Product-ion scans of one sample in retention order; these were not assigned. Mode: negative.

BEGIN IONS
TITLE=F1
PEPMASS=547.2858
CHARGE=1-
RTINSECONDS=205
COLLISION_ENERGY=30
282.2517 100
281.2483 39
479.2967 11
END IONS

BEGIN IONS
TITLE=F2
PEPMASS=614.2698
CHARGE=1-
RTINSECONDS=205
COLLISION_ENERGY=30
281.2483 100
478.2934 32
END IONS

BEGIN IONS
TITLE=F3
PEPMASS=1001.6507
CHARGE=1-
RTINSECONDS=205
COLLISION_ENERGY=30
281.2485 100
282.2516 87
283.2546 28
479.2971 14
480.3019 8
478.2938 8
END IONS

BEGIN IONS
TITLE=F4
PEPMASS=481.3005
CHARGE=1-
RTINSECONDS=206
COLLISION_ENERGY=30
282.2517 100
284.2576 75
283.2546 57
281.2485 30
148.8380 8
148.8271 7
148.8170 5
END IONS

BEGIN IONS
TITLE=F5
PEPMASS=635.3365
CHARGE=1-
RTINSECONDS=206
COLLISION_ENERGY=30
112.9854 100
113.9886 7
END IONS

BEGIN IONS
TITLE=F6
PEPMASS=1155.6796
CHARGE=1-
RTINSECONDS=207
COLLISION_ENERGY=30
112.9853 100
281.2478 39
506.3243 25
745.2245 16
608.8912 14
444.3518 14
327.7166 13
647.8330 13
76.0588 13
134.0915 13
END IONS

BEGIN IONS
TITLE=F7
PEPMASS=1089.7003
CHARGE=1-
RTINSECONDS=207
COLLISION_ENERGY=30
281.2484 100
282.2516 61
283.2545 31
507.3269 26
508.3293 23
506.3258 19
593.8637 11
406.4916 11
490.1380 11
659.4013 10
END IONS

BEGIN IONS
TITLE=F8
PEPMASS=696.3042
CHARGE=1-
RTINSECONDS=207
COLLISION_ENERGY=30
174.9558 100
146.9610 40
506.4655 4
END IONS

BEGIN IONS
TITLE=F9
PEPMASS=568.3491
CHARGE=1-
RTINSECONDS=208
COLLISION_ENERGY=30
283.2547 100
282.2518 95
281.2484 89
508.3305 19
END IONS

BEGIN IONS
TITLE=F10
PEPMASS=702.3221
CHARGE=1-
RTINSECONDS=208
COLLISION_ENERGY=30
112.9853 100
281.2482 5
END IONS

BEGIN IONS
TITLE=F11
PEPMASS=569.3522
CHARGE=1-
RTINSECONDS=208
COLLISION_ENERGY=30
282.2518 100
283.2546 61
284.2576 45
281.2485 39
509.3311 17
508.3322 4
END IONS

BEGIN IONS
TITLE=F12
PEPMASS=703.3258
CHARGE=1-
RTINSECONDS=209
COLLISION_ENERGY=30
112.9854 100
113.9884 10
408.7126 6
447.7440 6
167.2185 5
563.0116 5
475.9732 5
197.1862 5
530.6390 5
END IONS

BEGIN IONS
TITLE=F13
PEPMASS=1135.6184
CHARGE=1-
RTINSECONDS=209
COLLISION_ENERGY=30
281.2484 100
478.2927 76
196.0528 5
302.1158 5
280.1446 5
433.0826 4
399.2224 4
149.8625 4
END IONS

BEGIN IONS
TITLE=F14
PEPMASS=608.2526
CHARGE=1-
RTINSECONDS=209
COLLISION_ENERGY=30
562.2455 100
112.9853 52
298.0009 47
401.1778 26
196.0379 23
485.2849 22
281.2487 18
279.9907 14
223.9642 13
164.9270 12
END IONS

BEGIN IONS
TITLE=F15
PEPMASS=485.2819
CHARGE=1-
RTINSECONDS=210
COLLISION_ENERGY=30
485.2823 100
173.4843 2
END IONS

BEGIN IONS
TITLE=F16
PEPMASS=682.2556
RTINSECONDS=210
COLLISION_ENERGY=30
281.2484 100
478.2935 48
112.9851 6
END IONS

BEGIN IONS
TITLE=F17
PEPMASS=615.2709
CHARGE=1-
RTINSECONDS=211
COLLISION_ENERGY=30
282.2519 100
281.2486 54
479.2977 36
148.8339 19
148.8457 7
148.8159 7
148.8400 7
148.8271 6
148.8515 6
148.8218 6
END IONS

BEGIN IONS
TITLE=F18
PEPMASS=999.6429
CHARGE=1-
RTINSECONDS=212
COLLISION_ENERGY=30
281.2483 100
478.2936 17
END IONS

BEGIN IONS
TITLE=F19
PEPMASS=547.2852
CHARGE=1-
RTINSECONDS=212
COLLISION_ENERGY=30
282.2517 100
281.2483 35
479.2966 10
END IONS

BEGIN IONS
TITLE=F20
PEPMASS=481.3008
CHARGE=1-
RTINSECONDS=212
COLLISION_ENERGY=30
282.2518 100
284.2574 69
283.2547 59
281.2480 32
152.9957 6
END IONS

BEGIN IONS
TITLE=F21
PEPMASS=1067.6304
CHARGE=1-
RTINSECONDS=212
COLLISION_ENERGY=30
281.2484 100
478.2933 48
409.3071 13
410.3098 7
1018.1501 5
END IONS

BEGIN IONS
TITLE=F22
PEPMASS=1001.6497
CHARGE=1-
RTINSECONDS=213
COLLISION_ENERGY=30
281.2477 100
282.2520 88
148.8295 49
148.8403 41
283.2556 30
148.8204 27
148.8500 24
148.8589 17
323.7480 14
480.3029 14
END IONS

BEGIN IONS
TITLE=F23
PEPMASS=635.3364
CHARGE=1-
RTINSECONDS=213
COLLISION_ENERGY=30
112.9853 100
END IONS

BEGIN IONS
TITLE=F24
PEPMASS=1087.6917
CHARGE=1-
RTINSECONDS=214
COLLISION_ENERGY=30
281.2485 100
506.3246 56
486.4559 4
END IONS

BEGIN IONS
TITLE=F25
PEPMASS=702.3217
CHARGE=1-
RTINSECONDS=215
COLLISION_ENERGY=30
112.9854 100
END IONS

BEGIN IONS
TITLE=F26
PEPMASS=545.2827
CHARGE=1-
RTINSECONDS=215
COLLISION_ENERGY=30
409.3066 100
127.0507 6
391.2965 5
145.0614 4
END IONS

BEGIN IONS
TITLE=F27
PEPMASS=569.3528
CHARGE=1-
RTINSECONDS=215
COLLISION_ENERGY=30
282.2518 100
283.2548 60
281.2482 41
284.2571 37
509.3327 30
100.9333 9
529.2747 4
267.0273 4
END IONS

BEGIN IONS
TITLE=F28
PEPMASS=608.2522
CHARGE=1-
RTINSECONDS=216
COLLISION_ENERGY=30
562.2461 100
298.0008 55
485.2817 43
148.8362 41
148.8257 27
112.9853 27
148.8454 24
148.8161 23
494.2629 19
196.0375 17
END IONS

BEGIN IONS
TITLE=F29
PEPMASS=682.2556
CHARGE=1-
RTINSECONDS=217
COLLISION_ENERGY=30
281.2483 100
478.2934 66
112.9851 8
410.3107 8
196.0377 6
END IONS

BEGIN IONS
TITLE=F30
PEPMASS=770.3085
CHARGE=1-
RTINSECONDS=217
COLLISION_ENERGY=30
112.9854 100
180.9726 9
END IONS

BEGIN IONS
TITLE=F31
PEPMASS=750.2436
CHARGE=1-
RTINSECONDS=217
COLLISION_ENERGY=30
478.2936 100
281.2483 63
112.9851 15
500.2793 8
408.7038 7
410.3117 7
546.2788 6
667.8776 6
196.0377 6
447.3441 6
END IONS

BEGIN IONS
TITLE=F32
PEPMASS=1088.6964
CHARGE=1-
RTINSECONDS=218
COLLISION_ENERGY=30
281.2486 100
506.3250 66
507.3285 59
282.2515 57
148.8305 47
148.8377 23
148.8430 22
148.8247 19
148.8487 18
148.8191 18
END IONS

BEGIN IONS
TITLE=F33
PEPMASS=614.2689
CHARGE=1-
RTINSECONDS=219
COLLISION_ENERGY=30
281.2483 100
478.2933 47
410.3108 6
196.0381 4
END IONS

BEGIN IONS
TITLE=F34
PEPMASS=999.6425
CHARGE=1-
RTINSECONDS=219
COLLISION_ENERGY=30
281.2483 100
478.2933 29
196.0380 5
409.3079 4
END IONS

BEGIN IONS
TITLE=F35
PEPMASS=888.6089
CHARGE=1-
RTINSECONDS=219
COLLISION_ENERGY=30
281.2483 100
478.2932 32
196.0375 6
END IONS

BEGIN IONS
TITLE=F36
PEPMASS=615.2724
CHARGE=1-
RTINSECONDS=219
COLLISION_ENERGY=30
282.2521 100
479.2963 68
281.2483 54
196.0379 8
478.2932 8
522.0464 5
361.2413 5
411.3149 5
154.1935 4
406.8580 4
END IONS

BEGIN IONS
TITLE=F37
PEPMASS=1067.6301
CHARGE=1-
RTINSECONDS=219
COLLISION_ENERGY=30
281.2483 100
478.2933 75
410.3095 5
653.3779 5
214.9246 5
686.1775 5
310.1726 4
993.6672 4
END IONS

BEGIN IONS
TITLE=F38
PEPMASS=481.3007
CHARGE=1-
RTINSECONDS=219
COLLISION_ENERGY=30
282.2519 100
284.2576 87
283.2552 61
281.2488 32
152.9955 10
329.0919 5
169.0869 5
196.8865 5
171.0061 5
190.1246 4
END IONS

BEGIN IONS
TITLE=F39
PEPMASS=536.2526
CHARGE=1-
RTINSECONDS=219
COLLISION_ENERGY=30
281.2485 100
478.2943 18
148.8295 17
148.8399 12
148.8200 10
148.8491 7
148.8113 6
148.8580 5
196.0378 5
410.3098 5
END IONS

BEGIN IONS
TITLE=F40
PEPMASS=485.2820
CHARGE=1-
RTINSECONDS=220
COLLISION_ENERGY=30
485.2822 100
173.4916 1
END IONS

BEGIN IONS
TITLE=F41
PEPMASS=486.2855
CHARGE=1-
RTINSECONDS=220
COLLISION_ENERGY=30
486.2856 100
142.8137 1
407.8917 1
303.0365 1
374.4062 1
190.9475 1
END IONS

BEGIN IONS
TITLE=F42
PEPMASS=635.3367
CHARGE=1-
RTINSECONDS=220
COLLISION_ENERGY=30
112.9854 100
113.9885 10
282.2517 6
END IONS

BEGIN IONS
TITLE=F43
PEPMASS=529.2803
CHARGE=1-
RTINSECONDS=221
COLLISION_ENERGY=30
409.3076 100
369.1464 46
82.9052 45
347.2240 43
156.0948 42
114.8807 40
127.8890 40
END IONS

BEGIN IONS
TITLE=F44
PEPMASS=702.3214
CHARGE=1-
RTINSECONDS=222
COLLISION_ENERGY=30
112.9854 100
END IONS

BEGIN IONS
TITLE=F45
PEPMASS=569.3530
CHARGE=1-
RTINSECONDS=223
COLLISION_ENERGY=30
282.2516 100
283.2547 73
281.2486 60
284.2579 45
509.3334 33
224.0687 9
297.8551 7
312.7649 7
278.2125 7
205.9824 6
END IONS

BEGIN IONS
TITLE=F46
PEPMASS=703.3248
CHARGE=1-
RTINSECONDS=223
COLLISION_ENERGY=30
112.9854 100
379.6518 6
495.1852 5
113.9886 5
345.0086 5
373.0219 5
332.8489 5
109.8746 5
END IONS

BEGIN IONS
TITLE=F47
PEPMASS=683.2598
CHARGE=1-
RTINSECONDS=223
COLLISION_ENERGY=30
282.2515 100
479.2960 85
281.2492 41
478.2949 25
406.9160 15
159.9632 14
456.8849 13
418.0971 13
490.7046 12
109.0140 11
END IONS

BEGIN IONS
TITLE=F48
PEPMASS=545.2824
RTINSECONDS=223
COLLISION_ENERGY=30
409.3067 100
148.8298 10
148.8402 8
145.0613 7
148.8490 6
391.2960 6
148.8194 4
END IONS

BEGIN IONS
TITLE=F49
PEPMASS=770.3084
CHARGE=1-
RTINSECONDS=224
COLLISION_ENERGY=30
112.9854 100
180.9725 10
END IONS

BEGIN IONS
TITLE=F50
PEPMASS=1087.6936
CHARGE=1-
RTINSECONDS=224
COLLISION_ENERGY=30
281.2484 100
506.3247 57
406.3079 8
282.2473 8
76.9469 8
98.9104 8
114.0445 8
188.0613 7
81.9804 7
406.2142 7
END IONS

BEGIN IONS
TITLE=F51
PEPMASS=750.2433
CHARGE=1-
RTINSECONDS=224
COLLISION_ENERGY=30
478.2934 100
281.2481 68
112.9852 17
546.2795 10
405.9254 8
196.0379 7
405.8854 6
237.2034 5
263.9048 5
221.7838 5
END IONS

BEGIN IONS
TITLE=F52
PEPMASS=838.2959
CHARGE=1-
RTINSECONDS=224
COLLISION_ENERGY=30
112.9854 100
248.9602 17
180.9726 15
827.5462 7
522.3284 7
111.1485 6
442.8129 6
100.9976 5
END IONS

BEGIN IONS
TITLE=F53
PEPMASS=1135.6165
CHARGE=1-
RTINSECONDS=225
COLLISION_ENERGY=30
478.2934 100
281.2487 62
148.8358 49
148.8285 38
148.8471 24
148.8414 24
148.8231 21
148.8173 19
148.8530 17
916.6680 15
END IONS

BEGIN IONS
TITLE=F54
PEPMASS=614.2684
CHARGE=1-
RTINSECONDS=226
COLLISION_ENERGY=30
281.2483 100
478.2932 57
410.3111 6
196.0376 5
END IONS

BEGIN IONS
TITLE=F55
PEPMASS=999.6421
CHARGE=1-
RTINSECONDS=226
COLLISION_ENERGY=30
281.2483 100
478.2934 34
410.3104 5
196.0381 4
409.3080 4
END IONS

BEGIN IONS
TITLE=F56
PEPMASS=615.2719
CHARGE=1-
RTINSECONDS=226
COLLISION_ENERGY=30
282.2517 100
479.2974 76
281.2481 51
196.0368 6
605.1041 5
387.3619 5
607.3900 5
304.3597 5
425.0783 5
269.9103 4
END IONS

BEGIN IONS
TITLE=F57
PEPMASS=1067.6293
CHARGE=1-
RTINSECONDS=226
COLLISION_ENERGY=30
281.2482 100
478.2935 76
265.7653 9
267.9436 8
END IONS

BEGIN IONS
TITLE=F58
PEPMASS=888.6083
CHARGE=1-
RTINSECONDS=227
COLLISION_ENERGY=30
281.2484 100
148.8356 35
478.2942 32
148.8258 23
148.8174 22
148.8444 21
148.8531 15
148.8095 13
472.0849 10
148.8617 10
END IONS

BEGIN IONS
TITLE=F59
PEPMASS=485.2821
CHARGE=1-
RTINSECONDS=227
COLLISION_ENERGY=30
485.2821 100
173.4900 2
END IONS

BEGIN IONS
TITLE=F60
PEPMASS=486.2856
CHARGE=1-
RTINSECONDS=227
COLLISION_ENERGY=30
486.2855 100
110.9168 1
437.0035 1
166.8332 1
140.9097 1
END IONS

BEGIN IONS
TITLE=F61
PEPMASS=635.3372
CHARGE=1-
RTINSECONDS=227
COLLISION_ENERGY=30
112.9853 100
113.9884 6
282.2508 5
268.7884 5
517.4439 5
557.4429 5
118.9893 4
464.7801 4
END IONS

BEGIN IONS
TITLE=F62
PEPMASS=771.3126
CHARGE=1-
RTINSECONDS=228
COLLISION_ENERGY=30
112.9854 100
647.0463 11
705.2322 11
718.4551 9
302.0429 9
103.9318 9
122.9450 8
END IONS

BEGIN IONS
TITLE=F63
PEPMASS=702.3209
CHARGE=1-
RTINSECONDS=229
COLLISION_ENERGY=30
112.9853 100
180.9727 4
END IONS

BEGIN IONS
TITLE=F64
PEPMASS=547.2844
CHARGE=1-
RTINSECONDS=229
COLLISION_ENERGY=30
282.2517 100
281.2484 39
479.2969 22
196.0376 5
END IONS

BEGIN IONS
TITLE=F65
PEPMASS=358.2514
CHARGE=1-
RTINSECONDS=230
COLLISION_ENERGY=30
173.4901 100
108.2715 31
79.8675 30
121.3874 28
139.0744 27
142.7027 27
END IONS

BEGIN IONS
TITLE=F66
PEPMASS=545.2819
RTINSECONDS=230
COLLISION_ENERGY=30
409.3067 100
148.8360 18
148.8268 12
148.8441 12
148.8187 11
148.8528 8
145.0614 7
148.8110 6
391.2966 6
238.0140 5
END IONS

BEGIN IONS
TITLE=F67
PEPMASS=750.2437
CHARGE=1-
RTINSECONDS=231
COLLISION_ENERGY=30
478.2935 100
281.2486 64
112.9853 24
196.0376 6
410.3110 6
341.7081 5
206.9271 5
84.8989 4
88.9526 4
79.8836 4
END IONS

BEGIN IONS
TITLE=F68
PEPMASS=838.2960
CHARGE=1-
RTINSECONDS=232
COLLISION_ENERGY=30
112.9853 100
180.9726 27
248.9604 12
565.4656 8
207.7955 8
387.2193 7
200.2525 7
END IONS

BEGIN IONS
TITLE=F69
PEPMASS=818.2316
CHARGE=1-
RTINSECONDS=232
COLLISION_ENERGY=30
478.2939 100
148.8314 53
281.2481 53
112.9852 26
148.8254 18
148.8437 18
148.8197 17
148.8381 14
144.9418 12
148.8496 12
END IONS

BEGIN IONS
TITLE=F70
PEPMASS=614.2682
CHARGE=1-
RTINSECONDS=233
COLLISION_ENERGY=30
281.2484 100
478.2935 56
410.3100 5
END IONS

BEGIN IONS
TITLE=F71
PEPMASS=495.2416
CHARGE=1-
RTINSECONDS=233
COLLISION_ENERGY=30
279.2327 100
495.2417 91
79.9572 6
281.2481 4
END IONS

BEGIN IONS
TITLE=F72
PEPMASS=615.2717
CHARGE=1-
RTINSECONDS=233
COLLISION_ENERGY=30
282.2517 100
479.2974 66
281.2486 50
478.2920 11
196.0377 9
224.9062 7
341.6628 7
519.3774 7
296.2303 6
379.7630 6
END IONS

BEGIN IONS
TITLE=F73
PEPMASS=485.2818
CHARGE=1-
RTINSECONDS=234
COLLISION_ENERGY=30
485.2822 100
93.9551 1
189.0377 1
242.0143 1
END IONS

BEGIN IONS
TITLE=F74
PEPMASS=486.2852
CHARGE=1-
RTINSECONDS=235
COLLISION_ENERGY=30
486.2856 100
181.8302 2
125.8409 2
104.1005 2
191.0904 2
END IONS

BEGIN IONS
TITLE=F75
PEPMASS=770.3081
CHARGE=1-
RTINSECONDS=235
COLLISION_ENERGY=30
112.9854 100
180.9730 11
408.4958 6
215.8839 6
447.7769 5
249.3013 5
402.9723 5
733.5688 5
149.1348 5
END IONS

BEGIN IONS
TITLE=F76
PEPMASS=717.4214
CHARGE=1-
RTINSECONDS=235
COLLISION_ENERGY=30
395.2433 100
277.1809 8
177.0759 5
157.1397 4
END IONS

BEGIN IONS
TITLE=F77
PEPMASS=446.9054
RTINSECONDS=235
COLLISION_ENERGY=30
174.9558 100
155.0143 16
175.0203 11
329.0462 11
231.0122 9
309.0408 8
105.0174 7
242.9435 7
96.9922 7
END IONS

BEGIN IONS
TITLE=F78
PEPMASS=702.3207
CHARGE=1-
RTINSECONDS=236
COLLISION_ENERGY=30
112.9854 100
281.2487 4
END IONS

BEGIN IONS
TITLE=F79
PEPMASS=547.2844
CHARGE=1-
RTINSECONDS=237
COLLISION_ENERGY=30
282.2517 100
281.2480 38
479.2972 21
END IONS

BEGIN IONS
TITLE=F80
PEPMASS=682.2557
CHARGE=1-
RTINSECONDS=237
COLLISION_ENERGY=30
281.2483 100
478.2933 67
112.9852 9
196.0376 6
END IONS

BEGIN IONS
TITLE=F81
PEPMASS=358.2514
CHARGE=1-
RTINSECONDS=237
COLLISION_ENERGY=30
173.4911 100
154.0621 64
202.6190 54
140.1330 53
246.5372 52
309.4128 50
END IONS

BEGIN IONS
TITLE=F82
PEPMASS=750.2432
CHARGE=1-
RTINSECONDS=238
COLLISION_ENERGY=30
478.2933 100
281.2481 76
112.9852 14
405.4225 8
408.1117 8
292.2483 8
196.0374 7
546.6336 6
449.5246 6
175.1614 5
END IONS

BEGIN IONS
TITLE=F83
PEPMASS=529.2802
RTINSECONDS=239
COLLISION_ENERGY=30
322.8796 100
508.1171 96
262.7771 90
244.1636 87
465.0540 84
END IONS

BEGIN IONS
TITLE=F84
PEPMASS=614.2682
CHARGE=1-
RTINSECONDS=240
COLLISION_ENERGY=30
281.2482 100
478.2932 43
END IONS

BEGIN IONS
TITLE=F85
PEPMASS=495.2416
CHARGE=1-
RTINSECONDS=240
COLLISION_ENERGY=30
495.2414 100
279.2326 92
80.9647 5
79.9570 5
78.9587 4
END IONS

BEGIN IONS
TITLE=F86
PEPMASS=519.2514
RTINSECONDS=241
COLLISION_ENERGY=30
383.2924 100
408.9041 48
125.9178 39
337.6622 38
498.1620 34
END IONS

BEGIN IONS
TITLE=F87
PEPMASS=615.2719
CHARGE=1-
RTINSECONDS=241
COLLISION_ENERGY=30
282.2519 100
148.8328 74
479.2960 65
281.2487 47
148.8405 34
148.8476 29
148.8253 28
148.8547 25
148.8183 22
148.8110 20
END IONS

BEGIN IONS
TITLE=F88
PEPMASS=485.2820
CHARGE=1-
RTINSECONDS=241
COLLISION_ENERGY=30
485.2822 100
339.3955 1
198.2081 1
406.2078 1
471.9062 1
120.1303 1
END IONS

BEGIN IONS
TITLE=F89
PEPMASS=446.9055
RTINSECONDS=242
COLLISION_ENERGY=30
174.9558 100
242.9436 9
155.0143 6
175.0203 5
146.9608 4
END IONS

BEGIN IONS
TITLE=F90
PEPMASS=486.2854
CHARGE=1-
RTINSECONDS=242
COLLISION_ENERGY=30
486.2854 100
434.8184 3
447.4612 2
101.9960 2
166.1168 2
79.8987 2
END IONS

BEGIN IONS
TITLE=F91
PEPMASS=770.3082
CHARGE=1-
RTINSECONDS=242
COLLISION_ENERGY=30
112.9854 100
180.9727 10
470.5217 7
734.5410 7
192.7836 6
551.9905 6
544.4530 6
165.0581 6
111.9918 5
END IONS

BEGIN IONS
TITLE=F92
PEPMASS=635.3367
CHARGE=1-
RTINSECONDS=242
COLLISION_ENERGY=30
112.9854 100
406.9665 15
374.9614 13
191.2083 13
83.9389 12
225.8970 12
303.8853 12
564.3345 12
79.8740 11
455.7587 11
END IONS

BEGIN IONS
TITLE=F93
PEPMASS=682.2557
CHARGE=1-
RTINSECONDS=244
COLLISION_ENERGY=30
281.2483 100
478.2938 59
112.9850 10
91.0682 5
81.0980 5
152.8046 5
360.9724 5
406.6895 5
158.8937 4
102.9790 4
END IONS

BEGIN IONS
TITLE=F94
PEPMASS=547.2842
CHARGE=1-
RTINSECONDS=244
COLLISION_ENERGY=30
282.2515 100
281.2490 38
479.2967 21
169.9730 6
172.8797 5
386.8157 5
196.0370 5
165.9724 5
108.1323 5
END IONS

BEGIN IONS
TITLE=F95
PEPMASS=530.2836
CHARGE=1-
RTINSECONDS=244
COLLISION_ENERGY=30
230.0509 100
120.8750 95
184.1360 94
175.8636 90
END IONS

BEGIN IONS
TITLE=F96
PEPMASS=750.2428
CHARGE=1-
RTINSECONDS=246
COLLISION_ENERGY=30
478.2932 100
281.2483 75
112.9853 20
736.1976 13
294.1577 12
150.8196 11
157.9318 11
314.3185 11
448.2689 10
511.3026 10
END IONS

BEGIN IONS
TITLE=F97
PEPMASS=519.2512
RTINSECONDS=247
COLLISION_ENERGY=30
383.2906 100
412.3105 100
311.0337 92
275.2696 87
233.8779 86
298.6842 81
254.0444 81
END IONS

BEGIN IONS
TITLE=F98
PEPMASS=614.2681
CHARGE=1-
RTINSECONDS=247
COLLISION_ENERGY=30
281.2484 100
478.2934 44
196.0380 5
410.3109 5
END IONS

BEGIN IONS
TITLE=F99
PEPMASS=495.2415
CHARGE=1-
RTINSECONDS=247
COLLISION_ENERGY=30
495.2418 100
279.2325 86
421.4864 6
305.2808 6
END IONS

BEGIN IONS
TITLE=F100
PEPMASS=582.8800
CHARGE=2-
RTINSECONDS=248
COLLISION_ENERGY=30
242.9433 100
174.9559 66
310.9314 22
173.4876 17
419.5626 5
1026.0291 5
756.9548 4
108.0630 4
END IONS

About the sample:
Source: Helicoverpa armigera
MS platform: Thermo Fusion Tribrid Orbitrap
Preparation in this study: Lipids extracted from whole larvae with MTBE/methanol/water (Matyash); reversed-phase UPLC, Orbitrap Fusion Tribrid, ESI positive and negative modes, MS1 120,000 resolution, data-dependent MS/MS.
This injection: time: early response (0.5-6 h); treatment: artificial diet (control); method: negative mode; material: whole larvae; medium: artificial diet
Data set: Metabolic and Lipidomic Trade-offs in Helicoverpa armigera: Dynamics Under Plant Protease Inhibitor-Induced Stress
